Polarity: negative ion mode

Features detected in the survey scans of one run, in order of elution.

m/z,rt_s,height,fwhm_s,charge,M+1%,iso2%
328.061,89,4.8e1,7,-,-,-
456.961,89,3.0e1,7,-,-,-
638.130,89,2.8e1,3,-,-,-
665.080,89,2.4e1,4,-,-,-
197.056,89,1.3e1,5,-,-,-
232.950,89,1.1e1,5,-,-,-
354.059,89,5.1e1,9,-,-,-
230.956,89,3.4e1,4,-,-,-
847.133,89,3.3e1,4,-,-,-
760.060,89,1.8e1,7,-,-,-
211.093,89,1.7e1,6,-,-,-
160.900,89,7.1e0,8,-,-,-
565.048,90,5.7e1,5,-,-,-
183.015,90,1.5e1,6,-,-,-
612.139,90,1.2e1,3,-,-,-
341.111,90,2.2e1,6,-,-,-
1007.136,90,1.5e1,7,-,-,-
167.091,90,8.5e0,5,-,-,-
127.050,90,7.1e0,3,-,-,-
558.064,91,1.1e1,5,-,-,-
620.021,92,1.5e1,3,-,-,-
297.125,92,1.0e1,5,-,-,-
662.098,92,3.3e1,8,-,-,-
813.989,92,1.5e1,5,-,-,-
578.012,93,1.7e1,2,-,-,-
142.996,93,1.5e1,6,-,-,-
111.009,93,1.2e1,3,-,-,-
424.027,93,1.1e1,4,-,-,-
102.950,93,1.0e1,6,-,-,-
145.060,93,7.0e0,5,-,-,-
183.019,94,1.5e1,2,-,-,-
111.012,95,1.9e1,6,-,-,-
103.922,95,1.5e1,5,-,-,-
133.052,95,1.3e1,5,-,-,-
611.136,96,3.4e1,4,-,-,-
1207.339,96,1.0e1,6,-,-,-
377.039,97,1.2e1,4,-,-,-
122.896,97,9.1e0,5,-,-,-
913.303,97,8.1e0,4,-,-,-
128.039,97,2.2e1,5,-,-,-
620.037,97,1.5e1,4,-,-,-
183.017,97,1.5e1,4,-,-,-
206.974,97,7.1e0,5,-,-,-
191.009,97,6.1e0,4,-,-,-
103.925,98,1.0e1,10,-,-,-
102.948,98,6.1e0,2,-,-,-
439.045,99,1.3e1,4,-,-,-
161.894,99,9.1e0,3,-,-,-
565.042,100,3.5e1,9,-,-,-
248.976,100,6.1e0,5,-,-,-
438.878,100,9.1e0,3,-,-,-
202.975,100,8.1e0,4,-,-,-
381.892,101,2.9e1,4,1,42,-
126.951,101,1.8e1,4,-,-,-
115.004,101,4.9e1,7,-,-,-
266.897,101,1.8e1,4,-,-,-
513.949,101,1.1e1,5,-,-,-
512.959,101,3.0e0,5,-,-,-
486.985,102,1.6e1,5,-,-,-
116.928,102,1.3e1,6,-,-,-
248.890,102,1.3e1,5,-,-,-
240.949,102,1.2e1,4,-,-,-
196.957,103,5.3e1,6,-,-,-
445.937,103,4.7e1,4,-,-,-
401.942,103,8.8e0,3,-,-,-
186.939,103,7.1e0,2,-,-,-
212.968,103,5.5e0,5,-,-,-
168.966,103,4.1e0,6,-,-,-
195.948,103,1.9e1,4,-,-,-
377.038,103,8.1e0,4,-,-,-
284.936,104,5.4e1,7,-,-,-
266.890,104,2.2e1,5,-,-,-
151.025,104,1.2e1,5,-,-,-
282.932,104,8.9e0,4,-,-,-
151.892,104,8.1e0,2,-,-,-
152.970,104,1.5e1,3,-,-,-
162.896,104,1.1e1,8,-,-,-
248.982,104,8.1e0,5,-,-,-
540.051,105,2.5e1,3,-,-,-
612.143,105,1.8e1,4,-,-,-
183.017,105,1.7e1,4,-,-,-
121.002,105,6.1e0,3,-,-,-
535.031,105,5.1e0,3,-,-,-
156.905,105,4.1e0,4,-,-,-
304.843,106,4.8e0,3,-,-,-
501.141,107,1.6e1,3,-,-,-
152.899,107,1.5e1,9,-,-,-
103.921,107,6.1e0,4,-,-,-
763.222,107,1.7e1,2,-,-,-
649.101,107,8.1e0,4,-,-,-
102.055,108,1.5e1,2,-,-,-
188.058,108,3.5e1,4,-,-,-
128.036,108,3.4e1,7,-,-,-
161.042,108,5.1e0,8,-,-,-
382.028,109,1.9e1,6,-,-,-
146.939,109,1.1e1,5,-,-,-
128.931,109,4.1e0,4,-,-,-
243.068,110,9.1e0,3,-,-,-
144.063,110,8.6e0,4,-,-,-
103.919,110,7.1e0,4,-,-,-
357.970,111,1.3e1,3,-,-,-
1177.329,111,1.2e1,4,-,-,-
159.897,112,6.1e0,7,-,-,-
816.136,112,2.2e1,4,-,-,-
134.868,112,3.0e0,4,-,-,-
180.067,113,4.5e1,4,-,-,-
309.119,113,3.3e1,4,-,-,-
766.229,113,3.1e1,3,-,-,-
358.986,113,1.8e1,4,-,-,-
359.994,113,1.6e1,4,-,-,-
156.895,113,5.1e0,8,-,-,-
306.076,113,4.4e1,6,-,-,-
635.101,113,3.9e1,4,-,-,-
667.047,113,3.2e1,4,-,-,-
150.041,114,3.6e1,4,-,-,-
565.046,114,2.4e1,5,-,-,-
668.094,114,2.1e1,3,-,-,-
117.022,115,1.7e1,4,-,-,-
102.949,115,1.6e1,7,-,-,-
272.094,115,1.0e1,3,-,-,-
172.949,115,1.0e1,5,-,-,-
138.013,115,5.1e0,8,-,-,-
422.013,116,2.5e1,4,-,-,-
911.239,117,5.2e1,4,-,-,-
1241.371,117,2.4e1,4,-,-,-
306.084,117,1.8e1,4,-,-,-
340.106,117,2.4e1,5,-,-,-
912.270,117,2.3e1,5,-,-,-
130.087,118,3.9e1,3,-,-,-
516.169,118,4.6e1,5,-,-,-
568.072,118,2.1e1,3,-,-,-
179.055,118,9.1e0,3,-,-,-
162.986,118,6.1e0,2,-,-,-
262.868,118,6.1e0,7,-,-,-
668.109,119,2.0e1,5,-,-,-
462.032,119,1.7e1,5,-,-,-
730.120,119,1.4e1,4,-,-,-
699.108,119,9.1e0,3,-,-,-
101.025,119,7.1e0,4,-,-,-
358.980,119,6.4e0,6,-,-,-
777.226,119,2.2e1,4,-,-,-
895.255,120,2.0e1,4,-,-,-
452.052,120,1.4e1,5,-,-,-
179.051,120,9.1e0,4,-,-,-
128.034,121,8.1e0,7,-,-,-
161.898,121,7.1e0,5,-,-,-
101.940,121,4.1e0,4,-,-,-
376.034,121,3.2e1,4,-,-,-
183.013,121,1.5e1,8,-,-,-
1007.267,122,2.7e1,4,-,-,-
115.918,122,5.1e0,5,-,-,-
114.057,122,5.1e1,3,-,-,-
784.102,122,5.1e0,4,-,-,-
104.931,122,4.1e0,4,-,-,-
217.996,123,2.0e1,4,-,-,-
130.087,123,2.9e1,3,-,-,-
779.254,123,2.5e1,5,-,-,-
103.920,123,9.6e0,7,-,-,-
1079.309,124,1.3e1,4,-,-,-
113.022,124,7.1e0,7,-,-,-
698.089,125,1.1e1,4,-,-,-
158.894,125,5.1e0,4,-,-,-
777.215,125,2.5e1,3,-,-,-
647.205,126,1.7e1,4,-,-,-
229.019,126,8.0e0,4,-,-,-
113.022,127,7.1e0,7,-,-,-
1323.431,127,1.6e1,3,-,-,-
1232.377,127,1.0e1,4,-,-,-
161.045,128,1.3e1,5,-,-,-
152.901,128,1.0e1,7,-,-,-
178.982,128,6.1e0,7,-,-,-
183.016,128,1.9e1,4,-,-,-
103.923,128,1.2e1,8,-,-,-
112.988,128,7.1e0,5,-,-,-
777.225,129,2.9e1,2,1,28,-
172.064,131,1.0e1,4,-,-,-
376.038,132,2.6e1,5,-,-,-
396.034,132,2.4e1,3,-,-,-
403.006,132,1.4e1,4,-,-,-
122.025,132,1.1e1,4,-,-,-
454.955,132,8.1e0,3,-,-,-
161.049,133,1.7e1,5,-,-,-
101.025,133,1.0e1,7,-,-,-
217.868,133,4.1e0,3,-,-,-
521.174,133,4.4e1,4,-,-,-
501.139,134,1.3e1,2,-,-,-
412.018,134,1.2e1,4,-,-,-
665.062,134,1.0e1,3,-,-,-
404.032,134,8.4e0,4,-,-,-
162.990,134,7.1e0,7,-,-,-
158.938,134,4.1e0,4,-,-,-
137.010,135,5.2e1,83,-,-,-
413.999,135,2.7e1,3,-,-,-
408.030,135,2.8e1,4,-,-,-
777.227,138,2.3e1,3,-,-,-
667.051,138,7.1e0,5,-,-,-
309.117,138,4.1e1,3,-,-,-
446.017,139,4.0e1,3,-,-,-
560.066,139,1.2e1,4,-,-,-
147.066,139,4.4e1,3,-,-,-
